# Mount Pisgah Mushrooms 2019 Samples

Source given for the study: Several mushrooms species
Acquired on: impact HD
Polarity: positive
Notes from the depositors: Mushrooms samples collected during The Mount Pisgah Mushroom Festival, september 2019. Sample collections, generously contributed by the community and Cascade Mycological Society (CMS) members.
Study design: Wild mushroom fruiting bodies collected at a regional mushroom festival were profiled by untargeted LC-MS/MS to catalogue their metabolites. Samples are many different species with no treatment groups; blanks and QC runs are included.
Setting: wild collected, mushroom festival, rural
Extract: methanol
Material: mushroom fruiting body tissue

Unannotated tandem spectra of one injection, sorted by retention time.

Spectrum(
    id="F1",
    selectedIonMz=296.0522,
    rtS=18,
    peaks={86.066: 27, 104.079: 100, 161.972: 9, 193.088: 4, 236.976: 21, 296.052: 10}
)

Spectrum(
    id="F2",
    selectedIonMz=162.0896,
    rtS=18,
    peaks={84.013: 4, 84.998: 56, 86.001: 4, 98.031: 4, 102.063: 87, 103.010: 74, 103.066: 5, 104.014: 4, 162.090: 100}
)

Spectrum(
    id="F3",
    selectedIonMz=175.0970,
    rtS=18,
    peaks={70.032: 100, 72.048: 5, 116.044: 16, 130.072: 30, 158.062: 5, 175.097: 5}
)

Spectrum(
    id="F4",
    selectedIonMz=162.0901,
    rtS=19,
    peaks={84.014: 18, 84.998: 53, 96.052: 4, 98.031: 5, 101.032: 11, 102.062: 86, 103.010: 71, 103.067: 4, 104.015: 7, 160.110: 10, 162.090: 100}
)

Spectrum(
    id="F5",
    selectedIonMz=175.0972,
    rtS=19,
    peaks={70.033: 100, 71.035: 5, 72.049: 15, 84.013: 15, 84.050: 4, 84.999: 6, 96.016: 7, 114.028: 29, 115.031: 4, 116.044: 17, 129.023: 5, 130.072: 21, 158.058: 21, 175.096: 6}
)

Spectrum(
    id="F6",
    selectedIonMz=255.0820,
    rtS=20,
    peaks={86.066: 7, 98.956: 5, 104.079: 20, 106.000: 7, 110.044: 7, 123.029: 100, 124.013: 67, 124.974: 30, 125.017: 5, 166.041: 5, 184.053: 16}
)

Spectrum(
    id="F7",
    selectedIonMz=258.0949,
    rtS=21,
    peaks={84.013: 5, 84.050: 46, 86.066: 27, 98.956: 13, 104.079: 66, 112.023: 9, 123.029: 6, 124.013: 100, 124.974: 90, 125.017: 5, 126.041: 9, 129.076: 4, 130.025: 6, 130.061: 5, 166.041: 13, 167.060: 12, 184.053: 48, 197.073: 4, 258.095: 4}
)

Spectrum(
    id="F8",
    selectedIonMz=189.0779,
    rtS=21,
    peaks={68.017: 16, 69.023: 4, 70.033: 67, 72.049: 12, 73.031: 14, 82.035: 9, 84.015: 5, 84.050: 18, 85.046: 100, 86.030: 34, 86.048: 5, 110.044: 75, 116.044: 36, 124.049: 4, 127.072: 95, 128.045: 8, 142.061: 5}
)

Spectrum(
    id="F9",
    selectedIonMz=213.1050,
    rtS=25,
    peaks={70.033: 100, 72.049: 20, 86.066: 8, 93.003: 4, 106.037: 7, 116.044: 87, 121.038: 5, 125.039: 5, 134.036: 9, 149.036: 13, 153.032: 10, 166.063: 6, 167.043: 5, 213.105: 8}
)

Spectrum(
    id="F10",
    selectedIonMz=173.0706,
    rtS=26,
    peaks={68.017: 5, 70.020: 5, 70.033: 23, 72.011: 25, 72.049: 8, 72.998: 15, 73.992: 95, 74.027: 35, 84.013: 36, 84.050: 10, 84.997: 19, 89.019: 13, 93.028: 6, 102.027: 100, 108.015: 6, 116.043: 7, 128.009: 13, 130.037: 19, 132.018: 10, 146.035: 14, 156.043: 93, 157.046: 12}
)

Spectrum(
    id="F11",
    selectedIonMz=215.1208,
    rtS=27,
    peaks={70.033: 46, 72.049: 32, 116.044: 100, 197.019: 4}
)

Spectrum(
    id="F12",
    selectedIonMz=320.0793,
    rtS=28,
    peaks={84.014: 100, 84.051: 14, 86.066: 22, 88.009: 33, 103.988: 15, 104.972: 23, 111.994: 30, 125.045: 26, 127.007: 15, 127.991: 18, 130.024: 83, 145.019: 20, 153.043: 33, 154.027: 54, 158.004: 80, 171.055: 81, 174.000: 99, 186.002: 26, 191.028: 23, 199.051: 23, 200.037: 26, 217.064: 25}
)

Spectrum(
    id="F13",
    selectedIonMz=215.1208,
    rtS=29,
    peaks={70.033: 41, 72.049: 41, 116.044: 100, 179.007: 4, 197.019: 9}
)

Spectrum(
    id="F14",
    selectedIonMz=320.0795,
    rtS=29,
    peaks={84.014: 100, 86.066: 29, 88.010: 32, 104.972: 28, 111.994: 39, 119.985: 18, 120.054: 25, 125.045: 27, 127.991: 16, 128.014: 17, 130.025: 76, 145.019: 22, 153.043: 32, 154.027: 58, 158.004: 74, 171.055: 70, 174.001: 81, 186.002: 28, 191.028: 30, 199.051: 19, 200.037: 21, 217.064: 17}
)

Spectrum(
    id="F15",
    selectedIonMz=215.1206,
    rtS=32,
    peaks={70.033: 33, 72.048: 33, 116.044: 100, 117.047: 5, 179.006: 6, 197.018: 10}
)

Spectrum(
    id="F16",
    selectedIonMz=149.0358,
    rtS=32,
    peaks={77.007: 36, 79.023: 21, 91.024: 23, 93.040: 7, 95.020: 25, 102.019: 4, 103.026: 100, 104.030: 6, 105.017: 28, 106.019: 5}
)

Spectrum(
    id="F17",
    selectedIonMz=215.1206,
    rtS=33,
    peaks={70.032: 36, 72.049: 37, 116.044: 100, 179.006: 5, 197.019: 10}
)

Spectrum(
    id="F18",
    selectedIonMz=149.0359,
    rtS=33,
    peaks={77.007: 38, 79.023: 20, 84.014: 7, 91.025: 21, 95.020: 21, 103.026: 100, 104.030: 6, 105.017: 32, 106.019: 4, 107.025: 5}
)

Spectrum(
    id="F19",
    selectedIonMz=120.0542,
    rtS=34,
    peaks={77.007: 54, 78.010: 6, 91.024: 52, 92.028: 5, 95.020: 26, 102.018: 11, 103.026: 100, 104.029: 13, 105.017: 37, 118.039: 12, 120.054: 18}
)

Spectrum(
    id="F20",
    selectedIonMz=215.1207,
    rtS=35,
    peaks={70.032: 31, 72.049: 33, 116.044: 100, 179.005: 10, 197.019: 10}
)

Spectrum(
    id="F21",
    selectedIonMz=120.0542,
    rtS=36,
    peaks={77.007: 70, 78.010: 11, 91.024: 62, 92.028: 6, 95.020: 28, 102.017: 13, 103.026: 100, 104.029: 14, 105.017: 35, 120.054: 20}
)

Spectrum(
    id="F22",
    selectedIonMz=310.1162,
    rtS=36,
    peaks={70.033: 22, 91.025: 5, 98.031: 14, 116.044: 26, 120.054: 24, 126.029: 11, 130.039: 7, 132.056: 25, 136.049: 6, 143.034: 6, 144.056: 7, 161.047: 5, 166.063: 7, 167.096: 7, 213.105: 100, 214.107: 7, 219.134: 5, 237.142: 4, 246.096: 8, 264.108: 18, 264.158: 7, 292.105: 9}
)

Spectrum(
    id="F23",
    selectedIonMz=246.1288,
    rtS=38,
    peaks={70.032: 6, 84.014: 6, 84.051: 8, 86.066: 16, 87.025: 7, 96.051: 5, 97.995: 15, 109.996: 42, 110.042: 5, 113.080: 50, 116.045: 11, 124.013: 13, 132.077: 5, 141.077: 100, 142.079: 7, 155.095: 6, 166.064: 52, 169.075: 5, 187.088: 10, 212.072: 9}
)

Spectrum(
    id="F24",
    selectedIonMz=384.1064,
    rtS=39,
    peaks={136.037: 13, 162.055: 23, 188.036: 13, 192.032: 14, 206.048: 10, 234.045: 14, 252.057: 100, 253.060: 10}
)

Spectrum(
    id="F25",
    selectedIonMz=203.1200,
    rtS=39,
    peaks={84.013: 65, 84.052: 7, 84.998: 10, 86.066: 100, 102.027: 9, 105.041: 4, 110.043: 11, 120.052: 11, 128.116: 4, 130.024: 34, 132.018: 6, 132.077: 31, 134.036: 6, 142.059: 4, 146.073: 9, 156.046: 20, 156.114: 12, 157.054: 15, 166.029: 4, 185.052: 16, 186.093: 18, 196.006: 6}
)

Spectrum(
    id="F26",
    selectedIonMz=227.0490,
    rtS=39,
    peaks={70.033: 24, 84.014: 8, 90.005: 14, 104.021: 11, 105.028: 11, 106.013: 18, 117.018: 38, 118.024: 8, 120.053: 6, 122.009: 8, 133.027: 33, 134.034: 8, 135.043: 19, 136.014: 12, 146.023: 6, 148.016: 10, 164.012: 6, 166.028: 5, 168.007: 36, 181.040: 100, 182.043: 8, 190.066: 7}
)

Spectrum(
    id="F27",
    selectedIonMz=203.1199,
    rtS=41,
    peaks={72.049: 5, 84.015: 19, 84.049: 5, 86.066: 100, 102.026: 5, 130.025: 17, 130.040: 13, 132.076: 37, 134.035: 6, 156.045: 13, 157.053: 23, 158.093: 9, 165.056: 7, 174.071: 5, 185.049: 28, 186.087: 5}
)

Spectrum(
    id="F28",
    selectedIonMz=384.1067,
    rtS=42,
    peaks={136.037: 14, 162.055: 23, 188.036: 14, 192.032: 14, 206.048: 10, 234.045: 15, 252.057: 100, 253.060: 10}
)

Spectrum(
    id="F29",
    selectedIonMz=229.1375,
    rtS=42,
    peaks={70.033: 100, 71.037: 5, 84.013: 5, 84.050: 7, 84.998: 88, 86.066: 7, 90.003: 7, 104.021: 5, 106.013: 6, 117.017: 13, 122.012: 5, 130.039: 7, 133.028: 7, 135.043: 6, 136.016: 5, 144.077: 11, 148.016: 5, 158.075: 5, 168.006: 6, 173.060: 8, 181.040: 19, 229.137: 11}
)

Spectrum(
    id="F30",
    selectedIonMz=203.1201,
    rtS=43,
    peaks={84.013: 11, 84.052: 7, 86.067: 98, 93.016: 5, 110.043: 6, 117.031: 6, 128.023: 7, 130.039: 64, 131.044: 6, 132.019: 11, 132.077: 29, 133.022: 5, 146.034: 6, 155.036: 6, 156.044: 41, 157.053: 73, 158.035: 10, 158.055: 10, 158.094: 9, 175.064: 6, 185.050: 100, 186.057: 16}
)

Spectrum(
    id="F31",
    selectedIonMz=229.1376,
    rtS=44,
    peaks={70.033: 67, 84.998: 100, 86.066: 15, 110.043: 6, 117.018: 5, 135.043: 6, 144.077: 8, 168.007: 4, 173.059: 8, 181.040: 6, 229.135: 5}
)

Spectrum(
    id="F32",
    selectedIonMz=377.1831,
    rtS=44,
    peaks={116.044: 8, 150.067: 13, 180.081: 7, 198.093: 19, 199.099: 4, 215.121: 5, 216.105: 100, 217.108: 10, 234.118: 5, 242.086: 5, 293.137: 34, 294.140: 5, 341.160: 31, 342.162: 5, 359.172: 8}
)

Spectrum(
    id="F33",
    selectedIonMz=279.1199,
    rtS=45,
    peaks={70.033: 6, 91.024: 21, 116.044: 27, 119.022: 22, 136.051: 100, 137.053: 7}
)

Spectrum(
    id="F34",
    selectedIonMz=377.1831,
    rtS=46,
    peaks={116.043: 10, 150.068: 17, 180.082: 6, 198.093: 18, 199.099: 5, 215.121: 6, 216.105: 100, 217.108: 9, 242.086: 5, 293.136: 35, 294.139: 5, 341.160: 31, 342.164: 4, 359.171: 6}
)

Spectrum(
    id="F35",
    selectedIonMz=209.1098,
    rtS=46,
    peaks={110.069: 23, 120.054: 11, 122.064: 6, 134.071: 5, 135.066: 6, 136.087: 12, 146.073: 7, 163.101: 100, 164.105: 9, 209.110: 90}
)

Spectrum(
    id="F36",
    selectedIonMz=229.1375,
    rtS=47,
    peaks={69.038: 7, 70.033: 48, 84.998: 43, 86.066: 71, 116.044: 100, 191.070: 4}
)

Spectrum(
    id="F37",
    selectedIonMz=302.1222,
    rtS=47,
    peaks={84.014: 32, 102.026: 15, 130.025: 9, 140.045: 5, 155.058: 16, 156.043: 100, 157.046: 8, 167.060: 8, 168.044: 55, 169.046: 5, 173.071: 15, 185.071: 24, 186.067: 4, 187.086: 5, 214.053: 12, 231.080: 17}
)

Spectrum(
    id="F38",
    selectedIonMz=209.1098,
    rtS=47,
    peaks={110.069: 24, 120.054: 10, 122.067: 7, 135.067: 5, 136.087: 13, 146.072: 7, 163.101: 100, 164.104: 11, 209.110: 87}
)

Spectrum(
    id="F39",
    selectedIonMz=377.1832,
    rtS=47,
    peaks={84.050: 8, 116.044: 9, 150.067: 14, 180.081: 8, 198.093: 20, 199.098: 5, 215.121: 7, 216.105: 100, 217.109: 9, 234.116: 5, 242.085: 6, 293.137: 40, 294.142: 7, 341.160: 28, 342.163: 4, 359.171: 7}
)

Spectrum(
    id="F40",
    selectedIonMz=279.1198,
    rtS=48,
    peaks={70.033: 12, 84.050: 8, 86.067: 7, 91.024: 18, 116.043: 29, 118.039: 11, 119.022: 33, 129.076: 6, 130.039: 6, 132.055: 8, 136.051: 100, 137.051: 7, 144.057: 7, 146.036: 23, 159.068: 7, 170.039: 11, 174.032: 7, 181.075: 9, 187.068: 9, 188.074: 8, 219.133: 12, 231.095: 6}
)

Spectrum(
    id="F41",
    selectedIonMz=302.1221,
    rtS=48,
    peaks={84.014: 30, 102.026: 18, 130.025: 11, 140.008: 4, 140.047: 6, 155.058: 18, 156.042: 100, 157.046: 6, 167.059: 7, 168.044: 53, 173.070: 16, 185.072: 27, 214.052: 9, 231.081: 15}
)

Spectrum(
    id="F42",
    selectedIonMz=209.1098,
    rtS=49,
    peaks={110.068: 21, 120.054: 29, 122.060: 8, 134.072: 6, 135.067: 6, 136.087: 14, 146.073: 6, 163.100: 100, 164.106: 11, 180.082: 6, 190.066: 6, 207.067: 5, 209.110: 77}
)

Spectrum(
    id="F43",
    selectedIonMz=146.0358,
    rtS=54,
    peaks={65.006: 4, 89.009: 7, 90.016: 10, 91.024: 100, 92.028: 6, 115.027: 22, 116.030: 9, 117.031: 82, 118.038: 64, 119.041: 5, 127.028: 5, 142.041: 6, 143.049: 35, 144.056: 43}
)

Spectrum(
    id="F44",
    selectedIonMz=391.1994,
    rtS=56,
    peaks={116.044: 9, 128.081: 4, 164.085: 12, 188.051: 7, 212.110: 15, 229.138: 6, 230.122: 100, 231.125: 11, 242.087: 6, 248.134: 6, 307.153: 29, 308.155: 4, 355.177: 26, 356.181: 5, 373.189: 7}
)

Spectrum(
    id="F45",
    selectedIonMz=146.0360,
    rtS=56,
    peaks={89.008: 6, 90.016: 6, 91.024: 100, 92.028: 8, 115.027: 21, 116.030: 6, 117.031: 75, 118.038: 62, 119.041: 7, 128.023: 5, 142.041: 6, 143.049: 26, 144.056: 38}
)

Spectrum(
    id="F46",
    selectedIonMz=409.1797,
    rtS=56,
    peaks={144.057: 6, 146.036: 29, 159.069: 6, 188.050: 100, 189.054: 13, 205.078: 14}
)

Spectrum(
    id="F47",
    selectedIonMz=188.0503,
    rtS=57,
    peaks={91.025: 22, 115.027: 40, 116.032: 8, 117.032: 16, 118.038: 100, 119.041: 6, 142.041: 24, 143.049: 72, 144.056: 24, 146.036: 26, 155.037: 5, 170.038: 10}
)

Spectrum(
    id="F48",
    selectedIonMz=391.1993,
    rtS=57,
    peaks={116.044: 8, 164.085: 12, 194.098: 5, 212.110: 16, 229.137: 5, 230.122: 100, 231.125: 11, 242.086: 6, 248.133: 6, 307.153: 30, 308.156: 4, 355.176: 26, 373.188: 7}
)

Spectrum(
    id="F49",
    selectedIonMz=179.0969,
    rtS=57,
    peaks={70.033: 7, 110.033: 100, 111.035: 5, 122.070: 5, 150.067: 11, 151.065: 4, 151.100: 8, 177.117: 6, 179.097: 93}
)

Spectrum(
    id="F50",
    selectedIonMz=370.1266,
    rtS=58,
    peaks={110.044: 8, 116.044: 5, 156.055: 6, 178.051: 100, 179.055: 8, 206.048: 12, 238.077: 44, 249.143: 6, 340.177: 4}
)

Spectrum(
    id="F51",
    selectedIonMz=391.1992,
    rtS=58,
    peaks={116.044: 8, 164.085: 12, 194.098: 5, 212.110: 17, 229.137: 7, 230.122: 100, 231.125: 12, 242.086: 6, 248.133: 6, 307.153: 33, 308.155: 5, 355.177: 27, 356.179: 4, 373.189: 7}
)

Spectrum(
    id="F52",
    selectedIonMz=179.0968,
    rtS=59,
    peaks={70.033: 7, 110.033: 100, 111.035: 5, 149.084: 5, 150.068: 17, 151.064: 5, 151.100: 8, 177.116: 10, 179.097: 100}
)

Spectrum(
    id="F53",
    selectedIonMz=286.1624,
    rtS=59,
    peaks={70.033: 31, 84.013: 5, 84.049: 9, 86.066: 31, 110.044: 5, 116.044: 100, 117.045: 7, 123.028: 5, 127.060: 42, 128.042: 5, 129.075: 6, 143.096: 6, 152.032: 12, 155.058: 13, 156.055: 7, 170.036: 6, 173.071: 76, 174.071: 6, 179.011: 5, 181.023: 5, 197.018: 11, 229.136: 14}
)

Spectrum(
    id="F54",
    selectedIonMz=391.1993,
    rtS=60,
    peaks={116.044: 8, 164.085: 11, 194.097: 5, 212.110: 16, 229.137: 6, 230.122: 100, 231.125: 13, 242.086: 6, 248.133: 6, 307.153: 31, 308.156: 5, 355.176: 28, 356.179: 5, 373.187: 6}
)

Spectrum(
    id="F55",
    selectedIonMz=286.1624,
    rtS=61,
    peaks={70.032: 27, 84.050: 12, 86.067: 27, 87.070: 5, 110.044: 9, 116.043: 100, 127.061: 32, 128.045: 4, 129.077: 4, 130.040: 6, 152.032: 16, 155.058: 16, 156.056: 5, 163.063: 8, 173.071: 89, 174.073: 14, 179.007: 5, 197.020: 14, 222.051: 5, 229.137: 11, 241.080: 4}
)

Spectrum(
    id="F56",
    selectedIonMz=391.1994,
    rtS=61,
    peaks={116.044: 10, 164.085: 12, 194.098: 5, 212.110: 16, 229.137: 6, 230.122: 100, 231.125: 12, 242.085: 5, 248.133: 6, 307.153: 29, 308.156: 5, 355.176: 27, 356.180: 4, 373.188: 6}
)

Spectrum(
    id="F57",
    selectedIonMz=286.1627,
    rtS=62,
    peaks={70.033: 30, 84.013: 6, 84.051: 6, 86.065: 32, 105.002: 5, 110.044: 6, 112.051: 4, 115.059: 5, 116.044: 97, 117.048: 9, 120.051: 6, 127.061: 25, 128.045: 4, 129.078: 9, 149.072: 4, 152.035: 16, 155.056: 5, 156.052: 4, 173.070: 100, 174.073: 6, 197.018: 7, 229.136: 9}
)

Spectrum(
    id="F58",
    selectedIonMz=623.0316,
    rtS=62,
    peaks={287.935: 4, 289.930: 5, 331.941: 10, 351.950: 6, 393.962: 17, 413.970: 9, 415.965: 8, 455.982: 12, 457.978: 4, 475.990: 18, 477.985: 31, 540.004: 80, 541.003: 9, 558.015: 28, 623.031: 100}
)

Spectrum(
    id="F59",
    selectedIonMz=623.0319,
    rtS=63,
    peaks={289.929: 5, 331.940: 8, 351.949: 9, 393.962: 18, 413.970: 9, 415.965: 13, 455.979: 15, 457.979: 5, 475.989: 20, 477.984: 36, 540.003: 89, 541.009: 12, 558.015: 24, 623.031: 100}
)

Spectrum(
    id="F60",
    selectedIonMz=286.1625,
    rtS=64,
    peaks={70.032: 23, 72.049: 7, 84.015: 8, 84.050: 8, 86.066: 16, 105.004: 14, 110.044: 9, 112.061: 8, 114.027: 5, 116.043: 100, 127.060: 22, 129.077: 11, 132.056: 5, 135.005: 5, 143.094: 8, 152.035: 25, 155.058: 10, 157.075: 6, 173.071: 98, 183.130: 5, 197.022: 7, 223.090: 4}
)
